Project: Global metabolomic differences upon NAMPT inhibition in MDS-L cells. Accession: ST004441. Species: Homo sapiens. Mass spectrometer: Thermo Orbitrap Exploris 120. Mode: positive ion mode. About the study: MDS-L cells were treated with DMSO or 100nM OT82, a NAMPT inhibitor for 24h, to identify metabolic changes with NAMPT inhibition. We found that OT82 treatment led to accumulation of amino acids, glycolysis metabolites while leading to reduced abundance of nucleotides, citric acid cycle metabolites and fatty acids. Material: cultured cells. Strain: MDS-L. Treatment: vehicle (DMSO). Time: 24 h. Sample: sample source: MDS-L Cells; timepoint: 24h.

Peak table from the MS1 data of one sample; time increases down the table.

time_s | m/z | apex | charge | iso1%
245 | 94.547 | 9.2e4 | - | -
245 | 119.536 | 7.6e4 | - | -
246 | 89.011 | 1.6e5 | - | -
246 | 177.981 | 8.6e4 | - | -
246 | 103.009 | 6.2e4 | - | -
246 | 189.980 | 5.6e4 | - | -
246 | 147.970 | 4.2e5 | - | -
246 | 119.029 | 3.7e5 | - | -
246 | 110.542 | 1.7e5 | - | -
246 | 69.495 | 1.1e5 | - | -
246 | 131.035 | 1.1e5 | - | -
246 | 145.954 | 8.1e4 | - | -
246 | 154.475 | 6.7e4 | - | -
246 | 331.916 | 6.3e4 | - | -
246 | 177.980 | 6.2e4 | - | -
246 | 143.959 | 1.6e5 | - | -
246 | 132.035 | 1.1e5 | - | -
246 | 357.952 | 9.9e4 | - | -
246 | 249.957 | 9.6e4 | - | -
246 | 187.959 | 7.8e4 | - | -
246 | 194.118 | 7.1e4 | - | -
246 | 238.462 | 7.1e4 | - | -
246 | 420.788 | 5.2e4 | - | -
247 | 96.011 | 9.4e4 | - | -
247 | 143.034 | 8.4e4 | - | -
247 | 104.031 | 8.3e4 | - | -
247 | 163.491 | 6.7e4 | - | -
247 | 160.984 | 6.4e4 | - | -
247 | 272.902 | 4.9e4 | - | -
247 | 247.166 | 4.7e4 | - | -
247 | 126.030 | 4.2e4 | - | -
247 | 169.977 | 1.9e5 | - | -
247 | 709.935 | 1.4e5 | - | -
247 | 140.041 | 7.4e4 | - | -
247 | 146.081 | 5.6e4 | - | -
247 | 102.509 | 4.8e4 | - | -
247 | 174.957 | 4.7e4 | - | -
247 | 112.024 | 4.5e4 | - | -
247 | 238.928 | 4.5e4 | - | -
247 | 185.997 | 4.4e4 | - | -
247 | 299.913 | 2.6e5 | - | -
247 | 143.040 | 1.8e5 | - | -
247 | 78.500 | 1.0e5 | - | -
247 | 97.991 | 7.7e4 | - | -
247 | 99.056 | 6.3e4 | - | -
247 | 89.003 | 4.8e4 | - | -
247 | 117.028 | 1.8e5 | - | -
247 | 120.026 | 8.1e4 | - | -
247 | 201.976 | 7.4e4 | - | -
247 | 134.973 | 4.1e4 | - | -
247 | 273.892 | 3.8e4 | - | -
248 | 161.970 | 1.2e5 | - | -
248 | 92.014 | 6.0e4 | - | -
248 | 148.472 | 5.6e4 | - | -
248 | 130.979 | 4.3e4 | - | -
248 | 321.987 | 9.0e4 | - | -
248 | 146.973 | 8.7e4 | - | -
248 | 302.916 | 6.8e4 | - | -
248 | 441.189 | 6.6e4 | - | -
248 | 318.792 | 6.0e4 | - | -
248 | 275.960 | 6.0e4 | - | -
248 | 710.078 | 5.6e4 | - | -
248 | 98.487 | 4.1e4 | - | -
248 | 119.029 | 2.6e5 | - | -
248 | 301.474 | 1.3e5 | - | -
248 | 98.501 | 8.3e4 | - | -
248 | 363.790 | 7.2e4 | - | -
248 | 98.524 | 7.1e4 | - | -
248 | 69.495 | 7.1e4 | - | -
248 | 278.897 | 5.3e4 | - | -
248 | 330.916 | 5.0e4 | - | -
248 | 233.470 | 4.9e4 | - | -
248 | 217.034 | 4.2e4 | - | -
248 | 100.014 | 2.1e5 | - | -
248 | 156.976 | 1.9e5 | - | -
248 | 168.484 | 1.6e5 | - | -
248 | 404.816 | 1.1e5 | - | -
248 | 124.978 | 7.5e4 | - | -
248 | 98.498 | 6.5e4 | - | -
248 | 102.533 | 6.3e4 | - | -
248 | 180.460 | 4.0e4 | - | -
249 | 200.000 | 2.5e5 | - | -
249 | 157.013 | 8.3e4 | - | -
249 | 89.002 | 6.9e4 | - | -
249 | 271.895 | 6.7e4 | - | -
249 | 195.102 | 5.8e4 | - | -
249 | 251.929 | 4.9e4 | - | -
249 | 176.950 | 4.6e4 | - | -
249 | 153.959 | 4.1e4 | - | -
249 | 165.994 | 8.8e4 | - | -
249 | 145.990 | 7.9e4 | - | -
249 | 606.921 | 7.3e4 | - | -
249 | 105.517 | 6.6e4 | - | -
249 | 137.964 | 6.1e4 | - | -
249 | 190.979 | 6.0e4 | - | -
249 | 206.938 | 5.5e4 | - | -
249 | 118.017 | 4.1e4 | - | -
249 | 140.981 | 4.1e4 | - | -
249 | 243.899 | 3.9e4 | - | -
249 | 137.988 | 4.3e5 | - | -
249 | 227.983 | 2.4e5 | - | -
249 | 149.956 | 1.3e5 | - | -
249 | 210.933 | 6.9e4 | - | -
249 | 118.030 | 5.8e4 | - | -
249 | 255.232 | 5.3e4 | - | -
249 | 260.924 | 3.8e4 | - | -
249 | 142.956 | 3.7e4 | - | -
250 | 169.998 | 1.4e5 | - | -
250 | 197.992 | 1.4e5 | - | -
250 | 193.989 | 1.2e5 | - | -
250 | 173.989 | 1.1e5 | - | -
250 | 201.991 | 9.5e4 | - | -
250 | 189.008 | 6.8e4 | - | -
250 | 102.509 | 6.6e4 | - | -
250 | 111.541 | 5.5e4 | - | -
250 | 170.961 | 5.4e4 | - | -
250 | 98.525 | 4.0e4 | - | -
250 | 186.076 | 3.7e4 | - | -
250 | 98.528 | 3.7e4 | - | -
250 | 143.959 | 1.2e5 | - | -
250 | 115.968 | 4.5e4 | - | -
250 | 83.039 | 6.6e4 | - | -
250 | 131.035 | 6.6e4 | - | -
250 | 236.957 | 5.8e4 | - | -
250 | 311.453 | 5.7e4 | - | -
250 | 137.483 | 4.6e4 | - | -
250 | 114.092 | 4.4e4 | - | -
250 | 96.961 | 1.6e5 | - | -
250 | 133.975 | 1.2e5 | - | -
250 | 130.086 | 4.4e4 | - | -
250 | 146.961 | 4.4e4 | - | -
250 | 326.937 | 4.1e4 | - | -
250 | 103.039 | 3.8e4 | - | -
251 | 105.520 | 4.2e5 | - | -
251 | 201.008 | 6.9e4 | - | -
251 | 92.522 | 6.7e4 | - | -
251 | 190.993 | 4.7e4 | - | -
251 | 98.016 | 1.6e5 | - | -
251 | 117.028 | 6.5e4 | - | -
251 | 94.547 | 6.2e4 | - | -
251 | 233.470 | 5.4e4 | - | -
251 | 305.894 | 3.7e4 | - | -
251 | 217.998 | 1.6e5 | - | -
251 | 128.971 | 8.8e4 | - | -
251 | 112.022 | 7.6e4 | - | -
251 | 278.897 | 6.2e4 | - | -
251 | 313.929 | 5.4e4 | - | -
251 | 99.034 | 5.1e4 | - | -
251 | 148.472 | 4.4e4 | - | -
251 | 77.500 | 4.0e4 | - | -
251 | 160.097 | 3.7e4 | - | -
251 | 174.957 | 3.6e4 | - | -
251 | 72.937 | 1.0e5 | - | -
251 | 119.517 | 6.4e4 | - | -
251 | 297.918 | 5.5e4 | - | -
251 | 153.998 | 3.5e4 | - | -
251 | 449.814 | 3.1e4 | - | -
251 | 356.863 | 2.9e4 | - | -
252 | 111.985 | 5.7e4 | - | -
252 | 201.976 | 4.7e4 | - | -
252 | 98.487 | 4.0e4 | - | -
252 | 79.997 | 3.7e4 | - | -
252 | 98.500 | 3.7e4 | - | -
252 | 117.935 | 9.4e4 | - | -
252 | 248.901 | 5.1e4 | - | -
252 | 104.522 | 3.8e4 | - | -
252 | 519.139 | 3.4e4 | - | -
252 | 249.593 | 6.3e4 | - | -
252 | 130.979 | 5.6e4 | - | -
252 | 124.978 | 5.4e4 | - | -
252 | 159.958 | 4.7e4 | - | -
252 | 225.987 | 4.6e4 | - | -
252 | 128.019 | 3.5e4 | - | -
252 | 120.028 | 3.5e4 | - | -
253 | 186.993 | 1.3e5 | - | -
253 | 143.959 | 1.3e5 | - | -
253 | 203.463 | 6.4e4 | - | -
253 | 96.011 | 5.3e4 | - | -
253 | 126.030 | 5.1e4 | - | -
253 | 99.044 | 4.5e4 | - | -
253 | 146.982 | 3.8e4 | - | -
253 | 98.016 | 1.7e5 | - | -
253 | 133.975 | 1.2e5 | - | -
253 | 258.886 | 1.1e5 | - | -
253 | 78.500 | 7.3e4 | - | -
253 | 135.970 | 6.5e4 | - | -
253 | 182.496 | 6.2e4 | - | -
253 | 295.871 | 4.3e4 | - | -
253 | 160.984 | 3.7e4 | - | -
253 | 354.874 | 3.2e4 | - | -
253 | 128.951 | 1.5e5 | - | -
253 | 101.012 | 1.3e5 | - | -
253 | 113.030 | 1.1e5 | - | -
253 | 114.961 | 8.1e4 | - | -
253 | 119.957 | 7.0e4 | - | -
253 | 98.525 | 5.1e4 | - | -
253 | 98.060 | 4.0e4 | - | -
253 | 270.887 | 3.6e4 | - | -
253 | 329.918 | 3.5e4 | - | -
253 | 105.520 | 3.7e5 | - | -
253 | 175.977 | 7.7e4 | - | -
253 | 209.013 | 5.1e4 | - | -
253 | 179.493 | 4.5e4 | - | -
254 | 143.959 | 1.2e5 | - | -
254 | 113.518 | 5.6e4 | - | -
254 | 189.980 | 5.1e4 | - | -
254 | 122.068 | 4.3e4 | - | -
254 | 177.972 | 4.2e4 | - | -
254 | 277.965 | 3.7e4 | - | -
254 | 94.003 | 3.1e4 | - | -
254 | 98.499 | 3.0e4 | - | -
254 | 72.937 | 7.8e4 | - | -
254 | 160.965 | 6.2e4 | - | -
254 | 172.993 | 5.7e4 | - | -
254 | 140.981 | 4.1e4 | - | -
254 | 203.081 | 2.3e5 | - | -
254 | 190.004 | 9.5e4 | - | -
254 | 74.060 | 6.0e4 | - | -
254 | 194.118 | 4.4e4 | - | -
254 | 204.088 | 4.1e4 | - | -
254 | 326.937 | 3.0e4 | - | -
254 | 89.003 | 6.6e4 | - | -
254 | 246.862 | 6.3e4 | - | -
254 | 264.873 | 4.1e4 | - | -
254 | 92.014 | 3.5e4 | - | -
254 | 261.465 | 3.2e4 | - | -
254 | 308.888 | 2.8e4 | - | -
255 | 274.901 | 8.1e4 | - | -
255 | 391.284 | 4.8e4 | - | -
255 | 145.929 | 3.3e4 | - | -
255 | 272.902 | 3.2e4 | - | -
255 | 112.976 | 2.9e4 | - | -
255 | 100.014 | 2.5e5 | - | -
255 | 98.501 | 4.5e4 | - | -
255 | 174.957 | 4.1e4 | - | -
255 | 252.937 | 3.7e4 | - | -
255 | 90.028 | 3.7e4 | - | -
255 | 170.469 | 5.4e4 | - | -
255 | 68.490 | 4.5e4 | - | -
255 | 193.504 | 3.4e4 | - | -
255 | 113.060 | 2.9e4 | - | -
255 | 130.979 | 2.9e4 | - | -
255 | 203.085 | 2.2e5 | - | -
255 | 98.016 | 1.6e5 | - | -
255 | 318.908 | 5.4e4 | - | -
255 | 222.113 | 3.0e4 | - | -
256 | 304.892 | 4.4e5 | - | -
256 | 90.510 | 7.1e4 | - | -
256 | 249.970 | 6.2e4 | - | -
256 | 177.975 | 5.8e4 | - | -
256 | 80.050 | 5.5e4 | - | -
256 | 173.985 | 5.5e4 | - | -
256 | 179.064 | 4.3e4 | - | -
256 | 252.944 | 4.0e4 | - | -
256 | 139.018 | 3.9e4 | - | -
256 | 89.002 | 3.3e4 | - | -
256 | 69.495 | 3.1e4 | - | -
256 | 311.453 | 6.8e4 | - | -
256 | 213.983 | 4.4e4 | - | -
256 | 163.491 | 4.2e4 | - | -
256 | 132.035 | 3.6e4 | - | -
256 | 105.520 | 3.6e5 | - | -
256 | 179.991 | 2.9e4 | - | -
257 | 113.029 | 1.0e5 | - | -
257 | 87.506 | 3.8e4 | - | -
257 | 119.517 | 5.8e4 | - | -
257 | 79.997 | 3.9e4 | - | -
257 | 248.901 | 3.8e4 | - | -
257 | 159.958 | 3.7e4 | - | -
257 | 251.929 | 3.8e4 | - | -
257 | 143.082 | 3.5e4 | - | -
257 | 115.050 | 3.1e4 | - | -
257 | 99.515 | 1.1e5 | - | -
257 | 179.493 | 6.8e4 | - | -
257 | 173.978 | 6.4e4 | - | -
257 | 154.475 | 3.8e4 | - | -
257 | 166.004 | 3.3e4 | - | -
257 | 163.133 | 3.3e4 | - | -
258 | 69.495 | 5.9e4 | - | -
258 | 69.994 | 5.4e4 | - | -
258 | 204.089 | 3.9e4 | - | -
258 | 176.950 | 3.7e4 | - | -
258 | 111.044 | 2.9e4 | - | -
258 | 133.975 | 1.1e5 | - | -
258 | 104.522 | 3.7e4 | - | -
258 | 140.041 | 2.9e4 | - | -
258 | 119.029 | 1.6e5 | - | -
258 | 157.086 | 3.6e4 | - | -
258 | 133.927 | 3.4e4 | - | -
258 | 119.536 | 7.0e4 | - | -
258 | 223.064 | 3.8e4 | - | -
258 | 201.466 | 3.8e4 | - | -
258 | 145.990 | 3.7e4 | - | -
258 | 85.029 | 3.7e4 | - | -
259 | 143.959 | 1.0e5 | - | -
259 | 83.039 | 5.1e4 | - | -
259 | 289.889 | 4.7e4 | - | -
259 | 224.465 | 4.4e4 | - | -
259 | 146.973 | 4.4e4 | - | -
259 | 149.978 | 4.0e4 | - | -
259 | 299.258 | 3.8e4 | - | -
259 | 170.985 | 3.7e4 | - | -
259 | 168.066 | 3.6e4 | - | -
259 | 264.873 | 3.4e4 | - | -
259 | 105.520 | 3.2e5 | - | -
259 | 236.957 | 4.5e4 | - | -
259 | 128.107 | 3.8e4 | - | -
259 | 106.520 | 3.7e4 | - | -
259 | 288.892 | 3.6e4 | - | -
259 | 381.800 | 3.2e4 | - | -
259 | 149.980 | 3.0e4 | - | -
259 | 283.910 | 3.0e4 | - | -
259 | 119.528 | 1.5e5 | - | -
259 | 88.004 | 4.7e4 | - | -
259 | 188.458 | 3.9e4 | - | -
259 | 173.960 | 3.6e4 | - | -
259 | 148.473 | 2.9e4 | - | -
260 | 120.026 | 5.7e4 | - | -
260 | 161.494 | 4.2e4 | - | -
260 | 336.803 | 3.5e4 | - | -
260 | 290.913 | 4.0e4 | - | -
260 | 130.979 | 3.7e4 | - | -
260 | 300.921 | 3.6e4 | - | -
260 | 84.960 | 3.4e4 | - | -
260 | 96.961 | 9.9e4 | - | -
260 | 101.012 | 8.1e4 | - | -
260 | 190.979 | 5.3e4 | - | -
260 | 172.993 | 4.6e4 | - | -
260 | 87.505 | 4.4e4 | - | -
260 | 138.055 | 4.1e4 | - | -
260 | 74.531 | 4.0e4 | - | -
260 | 96.011 | 3.5e4 | - | -
260 | 275.960 | 3.5e4 | - | -
260 | 317.900 | 3.3e4 | - | -
260 | 163.491 | 3.2e4 | - | -
261 | 79.997 | 4.0e4 | - | -
261 | 213.946 | 3.4e4 | - | -
261 | 86.060 | 3.2e4 | - | -
261 | 181.996 | 7.6e4 | - | -
261 | 160.984 | 3.7e4 | - | -
261 | 199.975 | 2.9e4 | - | -
261 | 96.011 | 6.6e4 | - | -
261 | 303.904 | 4.5e4 | - | -
261 | 526.954 | 3.5e4 | - | -
261 | 111.044 | 3.1e4 | - | -
261 | 101.011 | 8.1e4 | - | -
261 | 117.982 | 5.3e4 | - | -
261 | 160.097 | 4.3e4 | - | -
261 | 253.216 | 3.4e4 | - | -
262 | 83.517 | 4.0e4 | - | -
262 | 129.066 | 3.9e4 | - | -
262 | 146.961 | 3.2e4 | - | -
262 | 156.991 | 2.8e5 | - | -
262 | 119.029 | 1.5e5 | - | -
262 | 96.515 | 4.2e4 | - | -
262 | 87.505 | 3.9e4 | - | -
262 | 72.937 | 3.6e4 | - | -
263 | 101.012 | 9.4e4 | - | -
263 | 78.500 | 5.1e4 | - | -
263 | 85.029 | 3.6e4 | - | -
263 | 179.064 | 3.0e4 | - | -
263 | 201.466 | 3.7e4 | - | -
263 | 143.959 | 8.5e4 | - | -
263 | 113.029 | 6.1e4 | - | -
263 | 112.021 | 5.0e4 | - | -
263 | 264.873 | 3.4e4 | - | -
263 | 179.991 | 3.3e4 | - | -
264 | 89.003 | 4.4e4 | - | -
264 | 158.972 | 4.4e4 | - | -
264 | 91.025 | 4.1e4 | - | -
264 | 156.991 | 2.9e5 | - | -
264 | 119.029 | 1.3e5 | - | -
264 | 102.009 | 3.1e4 | - | -
264 | 99.515 | 8.7e4 | - | -
264 | 351.436 | 3.2e4 | - | -
264 | 69.494 | 3.2e4 | - | -
264 | 306.892 | 4.0e4 | - | -
264 | 249.593 | 3.4e4 | - | -
264 | 277.860 | 2.9e4 | - | -
265 | 221.994 | 3.6e4 | - | -
265 | 145.990 | 3.1e4 | - | -
265 | 519.139 | 3.1e4 | - | -
265 | 111.044 | 3.1e4 | - | -
265 | 98.016 | 1.1e5 | - | -
265 | 69.070 | 4.0e4 | - | -
265 | 194.982 | 3.1e4 | - | -
265 | 200.991 | 5.2e4 | - | -
265 | 87.506 | 4.7e4 | - | -
265 | 117.028 | 4.7e4 | - | -
265 | 86.506 | 3.1e4 | - | -
265 | 158.118 | 3.1e4 | - | -
265 | 172.018 | 3.7e4 | - | -
265 | 235.169 | 3.2e4 | - | -
266 | 134.973 | 3.9e4 | - | -
266 | 138.055 | 3.6e4 | - | -
266 | 100.014 | 2.1e5 | - | -
266 | 69.495 | 3.7e4 | - | -
266 | 170.985 | 3.2e4 | - | -
266 | 143.959 | 9.2e4 | - | -
266 | 72.937 | 4.6e4 | - | -
